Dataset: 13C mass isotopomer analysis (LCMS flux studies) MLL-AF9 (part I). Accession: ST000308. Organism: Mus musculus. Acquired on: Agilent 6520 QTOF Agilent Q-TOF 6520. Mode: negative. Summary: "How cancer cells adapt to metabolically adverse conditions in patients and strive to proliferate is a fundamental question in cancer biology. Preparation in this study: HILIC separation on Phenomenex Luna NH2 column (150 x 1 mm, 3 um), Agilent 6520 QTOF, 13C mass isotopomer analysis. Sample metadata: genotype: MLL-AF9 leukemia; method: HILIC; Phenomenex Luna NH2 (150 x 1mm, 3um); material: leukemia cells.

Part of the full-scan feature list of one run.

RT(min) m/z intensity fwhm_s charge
32.15 860.639 1.7e3 187 -
32.15 325.183 1.4e3 11 -
32.17 756.524 1.5e3 6 -
32.20 274.051 1.8e3 51 -
32.20 523.107 1.6e3 22 -
32.20 814.559 1.4e3 5 -
32.22 599.443 2.1e3 78 -
32.23 465.146 4.6e3 33 -
32.23 703.516 1.8e3 8 -
32.23 674.494 1.5e3 61 -
32.23 719.464 1.4e3 7 -
32.25 662.537 2.4e3 21 -
32.27 331.102 1.5e3 18 -
32.32 389.307 1.3e3 140 -
32.33 345.086 2.7e3 11 -
32.35 400.052 1.3e3 96 -
32.37 171.137 1.9e3 195 -
32.37 719.470 1.7e3 100 -
32.37 870.620 1.3e3 109 -
32.38 593.130 1.3e3 106 -
32.40 729.542 1.6e3 80 -
32.45 539.322 1.6e3 35 -
32.47 727.540 3.3e3 107 -
32.47 878.523 1.5e3 12 -
32.48 326.035 2.0e3 67 -
32.48 359.116 1.6e3 75 -
32.50 580.079 1.7e3 102 -
32.52 657.564 1.5e3 37 -
32.52 388.129 1.4e3 30 -
32.53 728.534 3.2e3 96 -
32.53 347.088 1.3e3 39 -
32.57 330.918 2.3e3 76 -
32.57 257.925 1.4e3 5 -
32.58 878.524 1.5e3 78 -
32.60 803.574 1.5e3 37 -
32.60 714.187 1.4e3 68 -
32.62 407.151 1.3e3 9 -
32.63 671.614 1.6e3 64 -
32.63 832.625 1.5e3 55 1
32.63 444.236 1.3e3 10 -
